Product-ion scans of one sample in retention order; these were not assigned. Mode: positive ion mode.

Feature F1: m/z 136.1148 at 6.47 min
strong (>30%): 121.0866
medium (5-30%): 91.0581 93.0689 106.0628 107.0745 119.0653 120.0789 121.1110 122.0930 134.1038 136.1138

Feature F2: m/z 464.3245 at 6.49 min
strong (>30%): 292.2982
medium (5-30%): 129.0583 135.1147 163.1066 165.1310 173.0220 195.0663 264.0955 271.0751 293.3024 293.3069 293.7085 306.1780 311.3135 313.1365 355.1518 374.1652 384.8834 390.2759 392.2901 408.2679 413.1359

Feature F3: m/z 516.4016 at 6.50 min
strong (>30%): 104.1073 105.1105 122.0611 132.1015 140.0722 147.0811 157.1010 181.0274 220.0266 237.1117 259.0776 259.1703 276.0650 281.0609 297.2217 339.0610 356.0338 358.8783 371.2207 399.2583 439.1508 463.2531

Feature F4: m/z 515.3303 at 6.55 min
strong (>30%): 132.1079 159.1128 184.0766 191.0346 198.0517 203.0523 211.1505 235.1208 237.0840 239.2339 246.1725 263.0872 265.1053 285.0081 313.2772 316.8875 324.1021 353.2638 371.2183 377.2029 378.9753 399.3177

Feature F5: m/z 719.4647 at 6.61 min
strong (>30%): 371.2202
medium (5-30%): 107.9661 125.0989 184.0744 188.9996 356.1660 365.1688 367.2215 372.2236 373.2274 374.1991 377.2003 397.2377 409.0131 420.1646 441.2647 462.2610 475.2041 592.6878 664.3203 669.2589 716.5204

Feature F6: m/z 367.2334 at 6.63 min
strong (>30%): 107.0498 107.0827 113.0621 117.0703 118.0814 122.1022 131.0838 135.1010 145.1015 157.1009 163.1246 172.1123 173.1309 176.1395 199.1178 203.1085 216.1818 331.0256 347.2568 365.1998 365.2678 367.2328

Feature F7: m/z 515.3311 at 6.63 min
strong (>30%): 123.0880 123.1167 179.0889 199.1459 271.1246 293.0680 302.1522 308.0374 343.1931 345.2312 354.2715 355.2761 359.1857 366.1979 379.2086 388.2726 418.2939 421.2419 440.2281 451.8072 461.3282 507.3790

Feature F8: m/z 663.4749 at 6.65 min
strong (>30%): 343.2241 344.2289
medium (5-30%): 325.2143 326.2168 341.2179 661.4155
weak (<5%): 345.2360 365.2063 661.3578

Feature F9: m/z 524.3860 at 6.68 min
strong (>30%): 184.0733
medium (5-30%): 98.9873 104.1050 108.0858 167.9794 185.0783 186.0803 204.0283 213.0085 235.1302 260.0651 277.1808 291.1493 317.2139 325.2070 327.1515 341.3045 342.3158 371.1632 379.1617 401.1177 448.1465

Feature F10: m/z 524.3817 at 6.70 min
strong (>30%): 184.0757
medium (5-30%): 106.0636 109.1001 111.0482 124.9962 158.9675 173.0732 185.0771 185.1017 186.0723 193.1229 203.1794 249.1899 351.1617 351.1878 355.1935 368.1254 422.7993 435.3036 445.3286 464.3508 524.3793

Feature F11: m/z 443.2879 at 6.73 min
strong (>30%): 99.0426 109.0667 113.0589 127.1100 133.1026 141.0285 180.8828 189.0158 192.0483 193.0400 222.0573 249.9433 264.9045 270.8850 274.9487 291.7811 298.1040 339.1636 351.8813 359.2968 370.2395 384.1964

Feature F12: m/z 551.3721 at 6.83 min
strong (>30%): 184.0737
medium (5-30%): 148.9892 185.0755 186.0838 194.9913 223.0936 281.1377 305.2907 341.3114 377.2342 377.9109 411.8748 418.0735 444.2662 461.2728 461.3105 462.2579 463.2617 474.2707 520.3982 549.3324 549.4024

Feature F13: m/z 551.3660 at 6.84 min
strong (>30%): 184.0727 551.3589
medium (5-30%): 124.9986 179.0968 185.0795 199.1064 208.0046 308.0476 321.2106 341.2048 341.3004 361.2237 367.3239 377.2421 387.2142 387.4140 411.8387 463.2064 467.2629 489.3040 505.0547 506.2988

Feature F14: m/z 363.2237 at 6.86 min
strong (>30%): 98.1020 104.9961 106.0675 116.0591 123.0435 129.0742 135.0775 149.0213 153.0217 153.0759 156.0946 173.1252 179.0991 179.1497 183.1084 208.0616 217.0002 277.0214 282.0858 282.8785 324.0268 361.1738

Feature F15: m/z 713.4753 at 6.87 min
strong (>30%): 363.2123 373.2337
medium (5-30%): 360.0703 361.1436 364.2172 365.2183 365.2511 374.2373 413.1920
weak (<5%): 159.9699 242.9263 337.1248 364.1186 400.8740 445.9073 487.2561

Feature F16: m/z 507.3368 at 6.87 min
strong (>30%): 137.0577 155.0074 177.0277 185.9823 190.0647 198.0544 251.1338 263.1355 311.1812 333.1936 335.1327 349.3247 363.1849 373.2339 379.1843 397.2403 400.2247 402.0184 417.0360 417.2595 447.1816 474.3698

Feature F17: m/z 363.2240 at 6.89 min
strong (>30%): 104.1069 123.0458 133.1049 134.9967 138.9868 140.1059 148.1158 149.0155 150.0452 158.9598 167.0005 209.0534 216.9300 229.9858 250.0975 261.1476 277.1607 304.0573 305.1445 312.8864 322.1918 343.2551

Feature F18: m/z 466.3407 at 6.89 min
strong (>30%): 294.3147
medium (5-30%): 155.0103 295.3182 312.3263 313.3298 392.2914

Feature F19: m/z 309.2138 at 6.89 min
strong (>30%): 137.0596
medium (5-30%): 97.0679 105.0674 119.0802 133.1003 138.0581 144.0842 145.1011 147.1172 154.9407 162.1295 164.0713 171.0289 175.1133 176.9616 185.0933 190.9604 203.1819 214.1776 249.1887 260.0970 264.8754

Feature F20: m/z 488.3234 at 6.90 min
strong (>30%): 176.9928 445.2677
medium (5-30%): 120.9662 145.9984 150.1268 177.9987 192.9564 195.0043 365.3018 446.2716 461.2337
weak (<5%): 317.8591 427.2630 447.2737

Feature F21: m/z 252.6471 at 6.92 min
strong (>30%): 136.9304 154.9403 172.9544
medium (5-30%): 118.9190 120.9313 121.0998 123.0812 128.0091 140.9245 156.0749 165.0645 175.9519 177.9851 181.9041 188.9718 190.9632 192.9540 194.9721 195.1302 210.9669 213.0404 231.9892

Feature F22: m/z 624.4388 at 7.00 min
strong (>30%): 184.0743
medium (5-30%): 133.1003 149.0911 166.0621 183.0654 226.9536 250.1101 324.2635 327.2268 332.1085 340.3557 341.2191 344.1922 349.1948 350.6914 351.0120 351.1798 372.0491 408.9193 450.4874 465.0451 589.3284

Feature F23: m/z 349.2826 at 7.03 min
strong (>30%): 179.1430
medium (5-30%): 105.0686 109.0640 123.0795 147.1168 180.1460 193.1572 293.2118
weak (<5%): 135.0798 192.1559

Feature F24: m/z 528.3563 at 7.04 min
strong (>30%): 106.0650 124.0758 204.0432 260.0656
medium (5-30%): 125.0016 125.0762 127.0268 133.0864 166.1655 181.0273 182.0300 205.0453 223.0992 228.0971 265.1278 292.8628 309.1587 315.8147 350.2774 374.3593 411.1797 472.1703

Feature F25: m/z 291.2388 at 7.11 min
strong (>30%): 105.0688 119.0853 133.1010
medium (5-30%): 91.0566 91.0790 93.0670 107.0868 109.1017 117.0650 121.1175 131.0861 142.0729 144.0080 157.1062 161.1354 171.1152 175.1109 179.1795 185.0124 187.1435 189.1636 264.8338

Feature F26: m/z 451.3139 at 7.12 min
strong (>30%): 147.0450 332.1946 333.1973 415.2785 433.2895
medium (5-30%): 125.0966 165.1312 179.1369 184.0694 205.1073 223.0939 237.1488 251.1594 265.0962 333.2226 339.2301 383.2521 402.2611 405.1860 416.2867 417.3013 434.2898

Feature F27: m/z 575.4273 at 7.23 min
strong (>30%): 95.0839 184.9496 217.0851 225.0446 253.9073 263.1289 277.1704 309.2042 321.1742 349.1758 353.2037 393.3319 394.3459 400.8898 401.2405 403.2562 404.3400 406.1749 418.9034 476.3353 504.8300 519.3447

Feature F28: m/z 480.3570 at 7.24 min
strong (>30%): 308.3315 326.3461
medium (5-30%): 104.1081 107.9640 155.0078 191.0296 204.1139 207.1389 239.1175 239.1606 263.1266 295.2493 309.3295 322.8752 369.2377 389.8469 398.1821 409.2262 417.2486 433.2328 444.1580 462.0298

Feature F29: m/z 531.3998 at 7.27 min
strong (>30%): 97.0623 107.9701 121.1000 124.0747 163.0764 195.0638 248.1317 291.1463 303.2291 304.0753 325.1930 331.2213 343.1857 347.8876 368.7101 370.8148 373.2870 379.2745 428.0991 440.9634 474.2931 529.2576

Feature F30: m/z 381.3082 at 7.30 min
strong (>30%): 123.0788 133.1044 179.1441 293.2072 331.2656 349.2729
medium (5-30%): 107.0867 109.0984 121.0997 135.1152 147.1164 149.1304 153.1241 162.1373 181.1178 187.1489 219.1814 303.2699 304.2694 322.2773 332.2683 363.2916

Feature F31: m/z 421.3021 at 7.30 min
strong (>30%): 403.2825 404.2828
medium (5-30%): 115.0431 130.0756 131.0831 133.0660 147.0402 151.0368 169.0128 169.0465 175.0687 186.0777 232.1431 284.8810 309.1384 327.2092 348.4073 351.2847 353.2171 367.2018 385.2712 408.1999

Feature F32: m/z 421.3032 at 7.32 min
strong (>30%): 403.2822
medium (5-30%): 91.0544 117.0672 133.0960 137.0675 153.0911 196.1327 203.1156 205.1189 221.1454 231.0530 237.1030 287.0284 293.1364 311.9164 333.1975 334.2199 385.2752 401.2698 402.3030 404.2820 404.3654

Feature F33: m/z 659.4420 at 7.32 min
strong (>30%): 353.2097
medium (5-30%): 329.2085 330.2110 354.2122
weak (<5%): 353.2592 355.2139

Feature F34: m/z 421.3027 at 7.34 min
strong (>30%): 403.2783
medium (5-30%): 122.0611 130.9965 134.9205 149.0227 150.0259 158.9625 169.0309 187.1516 250.1891 284.9112 295.1498 297.9086 331.2898 332.1924 334.1941 360.2636 363.2919 367.1898 385.2693 401.2927 404.2847

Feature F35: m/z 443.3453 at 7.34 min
strong (>30%): 158.1105 158.9650 161.1277 171.0005 176.0074 179.1368 189.1662 196.9779 202.8901 212.9563 261.1382 273.1436 300.9045 308.1490 326.8565 329.0926 357.2255 363.0568 364.2864 375.2426 392.2511 417.3051

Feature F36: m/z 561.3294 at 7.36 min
strong (>30%): 195.0034 367.3176
medium (5-30%): 132.9855 135.0035 160.9709 176.9907 238.1638 251.1371 258.2098 264.2602 269.1451 289.9278 293.2805 311.0128 317.1533 335.0854 368.3343 401.2806 429.2435 443.8422 469.2604 559.3914

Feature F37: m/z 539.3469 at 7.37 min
strong (>30%): 367.3205 368.3255
medium (5-30%): 98.1020 123.1142 135.1261 171.1773 184.0759 191.1886 195.1718 200.9485 204.0423 227.0764 249.1447 253.1533 267.1214 293.2938 339.2367 368.9729 369.3132 388.8052 403.2765 493.3242

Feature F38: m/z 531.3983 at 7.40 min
strong (>30%): 531.3927
medium (5-30%): 135.0869 141.0522 205.1099 207.9643 237.0719 273.8576 314.8893 315.1542 320.0416 335.8768 347.0562 356.8228 391.1361 422.8440 458.3361 465.8011 473.2969 477.2312 479.3683 483.1667 525.0074

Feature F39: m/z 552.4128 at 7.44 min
strong (>30%): 184.0735
medium (5-30%): 104.1059 115.0770 124.9961 175.0393 195.0466 221.1564 240.8895 258.1120 262.9192 266.0976 352.2207 357.2336 359.2361 369.3244 377.0983 384.9258 408.0662 436.8053 534.4238 535.3806 535.4180

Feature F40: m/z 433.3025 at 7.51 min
strong (>30%): 121.0996 139.9902 162.9157 196.9941 229.0719 341.1777 347.1877 357.1982 361.2678 373.2703 377.3107 383.2474 385.2576 386.9431 415.2812 416.2873
medium (5-30%): 156.9810 183.0598 189.9192 276.1739 320.2296 417.3040

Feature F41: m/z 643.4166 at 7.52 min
strong (>30%): 341.1781
medium (5-30%): 159.1151 184.0790 226.9533 325.2014 341.2381 342.1796 343.1311 343.2067 344.1992 345.1715 347.1964 357.2245 359.1884 399.2536 401.2683 505.1428 507.1353 531.1070 561.4363 641.3646 641.5864

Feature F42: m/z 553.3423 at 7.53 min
strong (>30%): 155.0853 157.0978 172.1209 173.1353 211.1458 235.1478 249.1629 275.1771
medium (5-30%): 121.0629 171.1202 181.1022 183.1137 184.0718 195.1124 196.1255 197.1296 199.1458 207.1181 221.1331 229.0839 277.2020 319.2099

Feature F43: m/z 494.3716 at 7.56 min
strong (>30%): 322.3451 323.3492 340.3588
medium (5-30%): 98.9831 107.9739 123.0809 181.0244 181.9118 184.0710 277.1372 341.3755 373.2050 390.7222 420.3291 421.3307 434.3919 443.3807 447.3328 476.3308 491.2881 491.3675 494.3653

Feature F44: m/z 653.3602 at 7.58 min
strong (>30%): 184.0709 185.1223 279.1212 285.1314 305.1919 321.1090 425.1615 425.7156 428.2612 435.2539 471.2482 476.2383 499.3479 504.7971 531.3258 532.2988 557.2962 575.3125 593.3211 635.3298 636.3214 637.3221

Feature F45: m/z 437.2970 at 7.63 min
strong (>30%): 349.2038 403.2810 404.2813
medium (5-30%): 109.0982 147.0380 158.9903 177.0522 217.0596 219.1523 221.1287 270.0642 275.1706 313.0915 315.1868 332.1968 363.0194 375.1584 383.1216 405.2836 406.2928 417.1879 435.3566

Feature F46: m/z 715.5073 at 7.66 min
strong (>30%): 355.2258 356.2273 380.2294 383.2534
medium (5-30%): 97.0641 185.0798 197.0755 238.1241 308.9353 353.9265 357.2354 358.3696 369.9640 378.3326 379.2233 379.3314 383.1830 384.2602 387.2636 403.0610 549.3604 598.7631

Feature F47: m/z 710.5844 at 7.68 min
strong (>30%): 355.2245 378.3335
medium (5-30%): 197.0782 221.1714 333.2737 356.2265 357.2280 359.2627 377.1372 377.2222 379.2399 379.3388 381.1868 381.2956 392.3095 393.1457 434.8570 544.0923 556.8251 557.7507 653.3339 707.4957

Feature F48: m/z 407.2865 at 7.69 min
strong (>30%): 255.0661 281.1669 295.1523
medium (5-30%): 97.0777 104.1048 124.9983 131.0805 137.0647 139.0735 149.0213 149.0934 150.0305 165.0939 180.1500 185.1223 207.1010 211.9058 281.1372 282.1701 290.2021 296.1563 389.2093

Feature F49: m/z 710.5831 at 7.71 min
strong (>30%): 355.2207 356.2251
medium (5-30%): 184.0845 251.0959 293.1285 333.2734 349.1609 351.2115 368.8809 377.2644 377.2772 378.3377 379.2268 379.2940 423.8629 443.2133 455.3365 616.8320 653.3809 669.4313 705.3424 708.4431

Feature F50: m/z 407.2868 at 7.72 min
strong (>30%): 281.1752 295.1534
medium (5-30%): 104.1097 107.9679 131.0920 133.0636 149.0182 149.0984 174.1323 198.8816 210.9395 228.9367 234.0083 245.0342 265.1767 276.9455 279.0392 296.1521 296.2001 306.9027 319.1484 387.8485

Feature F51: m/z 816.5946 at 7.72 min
strong (>30%): 184.0730 798.5446 816.5864
medium (5-30%): 104.1049 186.0748 243.9357 355.2230 357.1611 372.9019 407.2751 412.8163 429.2726 447.8556 457.1607 462.3197 481.2872 502.8918 620.4363 686.7410 723.8139 801.5990 814.5655

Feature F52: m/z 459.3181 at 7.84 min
strong (>30%): 457.3551
medium (5-30%): 100.9694 135.0015 136.0813 149.0963 162.0867 174.0696 175.0240 177.0811 189.0350 227.0439 250.2112 253.0462 261.1320 377.1883 403.3158 409.2019 409.2703 419.2835 441.2985 442.3065 445.3581

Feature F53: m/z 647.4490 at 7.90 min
strong (>30%): 343.1939 361.2064
medium (5-30%): 113.0897 117.0713 184.0768 201.0983 319.2243 322.9786 326.7342 327.2175 331.1739 343.2614 344.1985 345.1987 345.2236 351.0348 367.1637 402.8576 450.8513 523.3082 604.2839 614.3729

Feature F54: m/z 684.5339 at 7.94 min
strong (>30%): 91.0503 135.0012 183.1137 187.1402 195.1806 201.1641 218.9217 247.1725 281.1306 323.1067 323.2426 356.2924 385.2747 386.2858 400.2008 440.9537 442.8279 486.9529 503.4080 628.3825
medium (5-30%): 193.0837 217.1907

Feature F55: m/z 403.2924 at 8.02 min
strong (>30%): 385.2733 386.2777
medium (5-30%): 133.1077 139.9933 145.0635 152.0760 173.1338 177.0788 179.1414 195.0670 203.0749 209.0772 228.1012 240.0591 247.1738 258.0383 273.1418 307.2212 328.1792 363.2901 371.2679 387.2858

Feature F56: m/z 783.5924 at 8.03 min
strong (>30%): 403.2831 404.2869
medium (5-30%): 385.2719 405.2907 407.2782

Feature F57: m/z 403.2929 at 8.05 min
strong (>30%): 385.2713 386.2719
medium (5-30%): 95.0823 124.1279 167.1526 179.1442 203.1426 204.1394 223.0939 273.1435 289.1394 321.2608 327.2022 331.1198 332.2615 363.2904 365.2996 388.2805
weak (<5%): 111.0425 129.9871 215.0701 375.1772

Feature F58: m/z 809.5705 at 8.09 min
strong (>30%): 403.2766 427.2473 429.2597
medium (5-30%): 226.9417 237.1147 243.9513 262.9130 281.2344 345.9225 384.2706 404.2827 424.9048 428.2482 430.2576 431.2825 456.8672 577.7904 596.3547 613.0869 647.2964 712.7624 807.5685

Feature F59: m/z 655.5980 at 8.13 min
strong (>30%): 339.2846 340.2887
medium (5-30%): 107.9695 253.1049 254.8906 269.1311 269.2062 279.9065 295.1517 337.1092 341.2979 353.2701 369.3043 383.2527 383.3177 404.9113 428.2572 429.2503 444.8224 563.2803 609.3304 653.3759

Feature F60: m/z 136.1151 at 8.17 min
strong (>30%): 120.0816 121.0883 134.0958
medium (5-30%): 94.0661 95.0764 104.0482 106.0624 107.0683 117.0563 118.0695 122.0878 132.0853
weak (<5%): 121.8831

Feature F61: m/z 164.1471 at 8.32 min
strong (>30%): 134.0941 135.1031
medium (5-30%): 103.0557 106.0635 107.0496 107.0679 110.0603 120.0823 120.9509 121.0873 122.0829 136.1011 148.1132 149.1200 160.1010 164.1458

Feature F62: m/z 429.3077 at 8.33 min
strong (>30%): 411.2864
medium (5-30%): 138.0640 158.9675 177.1710 184.7958 263.1973 302.2177 310.9185 315.1297 316.8844 336.2162 357.2818 370.2552 385.3172 389.3008 411.4390 412.2816 413.2737 413.3061 427.3002 427.3290 427.3620

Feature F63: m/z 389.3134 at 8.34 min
strong (>30%): 123.0787 135.0794 179.1436
medium (5-30%): 91.0516 95.0841 99.0427 107.0881 108.0921 111.1153 124.0857 133.1004 133.1280 141.0901 143.0852 145.1013 147.1217 150.1039 173.1371 180.1487 197.0170 205.1684 333.2403

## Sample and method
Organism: Acropora yongei
Acquired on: maXis
Study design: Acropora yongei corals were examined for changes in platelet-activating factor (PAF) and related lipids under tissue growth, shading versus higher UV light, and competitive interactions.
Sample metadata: extract: 70% methanol; method: C18 UPLC, positive ESI, maXis Q-TOF; material: coral tissue extract
Study: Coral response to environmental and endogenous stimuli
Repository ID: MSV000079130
